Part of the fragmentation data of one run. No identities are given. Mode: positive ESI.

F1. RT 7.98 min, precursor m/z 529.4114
ProductMz	529.4083	527.3901	526.7528	526.3809	518.7488	516.3455	509.0533	499.1538	469.3589	467.2408	457.3566	451.3686	445.6793	366.8195	353.2609	327.2962	284.8160	275.1645	271.1569	270.2410	265.0634	253.1812	243.1676	190.1652	187.1460	179.0851	159.1024	139.9843
Height	999	185	30	100	16	42	24	33	22	31	26	30	18	24	22	29	42	30	42	26	33	37	53	28	53	35	48	36

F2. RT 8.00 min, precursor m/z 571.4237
ProductMz	571.4181	569.9224	569.3909	569.0508	562.7245	554.9817	552.8138	548.5117	540.9913	538.8112	537.9963	532.2588	498.6688	471.3584	433.9559	425.3549	424.9177	416.3412	415.2502	405.2228	370.1318	367.3489	361.3203	353.2280	313.2815	311.3462	300.2949	280.2409	242.8483	226.9336	211.0778	172.9512	160.9577	80.9500
Height	999	21	50	31	8	43	43	38	30	22	30	28	23	29	27	36	36	30	15	29	29	21	31	21	22	43	37	37	23	40	36	29	38	45

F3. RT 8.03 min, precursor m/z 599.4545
ProductMz	599.4491	597.7061	597.3932	596.4897	596.4417	592.3854	582.5275	582.4465	581.3618	561.8174	561.4784	555.1502	507.8029	481.2759	453.3545	381.3827	324.1348	318.9714	311.2870	309.2711	294.2747	283.1779	264.9013	205.1589	184.8903	118.0893	87.0258
Height	999	17	28	13	12	19	17	20	25	13	15	14	12	16	28	8	12	24	11	18	17	13	19	9	21	29	11

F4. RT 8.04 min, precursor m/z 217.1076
ProductMz	217.1052	80.9468
Height	999	101

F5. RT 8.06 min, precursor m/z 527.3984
ProductMz	525.4049	525.3622	524.8841	524.3270	482.7720	475.2848	456.3875	438.7244	396.3323	294.8080	291.1801	269.1793	245.1049	225.0235	193.0161	185.0021	179.1232	153.0675
Height	448	635	924	999	663	514	551	691	168	757	635	915	719	467	607	598	682	551

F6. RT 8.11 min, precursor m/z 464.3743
ProductMz	464.3749	462.7738	452.0302	445.3766	445.0874	427.3792	417.5050	416.2896	407.2114	382.3519	357.2720	345.2555	328.2014	314.9938	305.1642	298.2745	286.8050	270.2426	243.2070	242.2956	242.2118	235.8917	223.1290	177.1121	135.0813
Height	999	78	46	172	67	44	92	44	49	54	118	112	55	88	85	250	51	298	96	24	428	57	66	55	92

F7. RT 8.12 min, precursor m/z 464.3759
ProductMz	464.3713	462.2326	447.8066	419.3221	395.3130	349.1955	345.3283	326.9706	304.3151	299.3014	298.2999	298.2706	282.8408	261.1804	254.2438	242.2108	214.1578	177.1673
Height	999	77	57	114	114	275	188	203	181	44	39	232	164	149	44	839	140	160

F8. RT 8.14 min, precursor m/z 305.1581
ProductMz	305.1552	289.2012	284.9207	281.9059	259.8940	257.0795	252.9050	249.8730	231.8667	223.1191	163.9093	115.9993	101.0698
Height	999	71	59	151	104	64	67	87	86	62	55	79	45

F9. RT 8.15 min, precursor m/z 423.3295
ProductMz	395.2340	380.8007	379.9750	379.7758	378.2146	371.3243	322.3110	255.1042	253.1983	216.9227	181.0577	139.1131
Height	601	632	510	632	754	774	999	836	846	866	611	917

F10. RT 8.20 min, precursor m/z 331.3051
ProductMz	331.3050	325.1428	313.2925	307.9892	295.2737	284.8157	239.0656	232.8449	163.9034	101.0572
Height	999	175	97	153	150	252	46	97	97	84

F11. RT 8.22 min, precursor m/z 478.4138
ProductMz	463.3760	462.3909	461.3930	460.7720	443.4406	437.2014	436.7548	433.9165	430.8592	428.7415	312.2852	311.2937	302.8252	253.0399	184.8899	156.1054
Height	98	164	236	43	53	76	77	46	58	77	114	999	72	45	72	72

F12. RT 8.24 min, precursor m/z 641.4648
ProductMz	641.4605	639.5082	639.3928	638.5160	638.4738	611.3083	608.1763	603.4076	595.4210	575.9292	574.9580	571.3793	547.6805	515.2025	507.3687	496.7581	468.3273	458.3021	439.2392	426.1417	414.6871	356.7203	331.1661	319.2405	313.2768	311.2791	309.2767	290.8847	277.1749	268.0503	246.0522	229.1501	119.0863	118.0824	97.1083	89.0574
Height	999	28	31	32	27	49	43	35	32	51	26	31	38	32	41	38	41	40	28	39	26	28	26	51	58	78	38	36	39	52	35	44	38	45	38	52

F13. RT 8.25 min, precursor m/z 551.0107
ProductMz	549.3771	548.3632	545.9656	542.3192	540.9757	539.4962	539.0879	538.4943	536.9980	535.4100	528.9866	528.0977	522.8566	517.6099	492.9679	466.9640	444.7626	433.9295	421.8821	411.9398	411.2506	406.7923	403.7342	392.8330	346.2300	338.3783	337.3105	337.0890	249.8546	184.8844	133.9746
Height	496	194	252	209	198	310	112	248	999	217	507	256	46	151	283	77	306	101	418	337	337	259	252	228	54	97	209	298	62	174	306

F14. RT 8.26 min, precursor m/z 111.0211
ProductMz	109.0133	100.0667
Height	999	173

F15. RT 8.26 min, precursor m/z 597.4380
ProductMz	597.4372	595.6024	594.6313	594.4180	590.2545	583.3733	581.0094	577.1014	574.8123	572.9938	537.3777	497.7815	496.1749	481.3609	467.0547	438.1872	427.0396	419.2205	406.7629	401.2517	370.2118	369.8007	369.1970	367.3036	338.3187	329.3202	313.1802	310.1964	309.2799	264.1648	227.2007	184.1128	157.1024
Height	999	59	42	67	80	39	39	45	43	26	64	64	55	61	69	83	62	54	29	82	65	79	82	56	80	90	39	49	60	64	55	89	85

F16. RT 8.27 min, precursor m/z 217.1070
ProductMz	217.1049	198.1238	136.0902	90.9743
Height	999	113	183	190

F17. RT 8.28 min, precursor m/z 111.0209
ProductMz	109.0192	97.0084	88.0019
Height	718	999	866

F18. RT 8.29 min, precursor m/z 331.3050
ProductMz	331.3047	314.3056	313.2945	294.8632	270.8556	261.9107	184.8895	182.0877	156.1220	95.0160
Height	999	87	179	92	73	75	130	121	138	101

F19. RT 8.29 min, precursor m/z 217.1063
ProductMz	217.1030	200.0772	176.0928	151.0923
Height	999	125	186	82

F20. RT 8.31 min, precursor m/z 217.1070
ProductMz	217.1057	153.0376	152.9388	106.0347
Height	999	18	88	58

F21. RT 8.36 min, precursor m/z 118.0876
ProductMz	118.1818	118.0913	117.0631
Height	37	999	203

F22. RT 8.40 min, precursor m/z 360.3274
ProductMz	360.3290	341.8372	335.8221	330.8799	330.8099	313.2063	266.1011	220.0319	184.8854	115.9645
Height	999	241	71	139	182	196	125	178	294	155

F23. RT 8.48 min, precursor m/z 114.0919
ProductMz	114.0920
Height	999

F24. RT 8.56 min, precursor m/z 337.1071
ProductMz	337.1102	334.1350	292.1192	280.8412	250.1509	193.0521
Height	999	46	190	194	155	109

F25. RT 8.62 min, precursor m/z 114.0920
ProductMz	114.5361	114.0920	114.0280
Height	22	999	268

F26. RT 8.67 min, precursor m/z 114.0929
ProductMz	114.0915	113.0945	113.0238
Height	999	117	113

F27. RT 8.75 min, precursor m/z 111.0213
ProductMz	84.9492
Height	999

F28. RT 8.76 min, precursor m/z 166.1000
ProductMz	166.0992	125.0810	124.0899
Height	999	161	265

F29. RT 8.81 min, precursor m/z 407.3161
ProductMz	407.3150	360.3289	303.9597	267.0028	174.0314	137.0578
Height	999	158	59	127	163	92

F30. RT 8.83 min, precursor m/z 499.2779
ProductMz	499.2741	497.2485	469.7097	457.3695	452.7198	410.7281	334.0509	306.0228	302.8191	291.2122	284.8149	282.8341	223.2144	190.9002	111.1137
Height	999	76	100	82	99	85	112	114	81	105	43	136	162	99	121

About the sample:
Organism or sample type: Homo sapiens
Acquired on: maXis
Study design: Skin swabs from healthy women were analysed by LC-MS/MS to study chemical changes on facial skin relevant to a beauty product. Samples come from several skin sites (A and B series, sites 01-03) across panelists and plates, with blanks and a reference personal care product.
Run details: material: facial skin swab; clinical group: healthy; method: C18 reverse phase, ESI positive, maXis; extract: ethanol-water 1:1
Data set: Shiseido skin samples
Tags: skin, beauty products
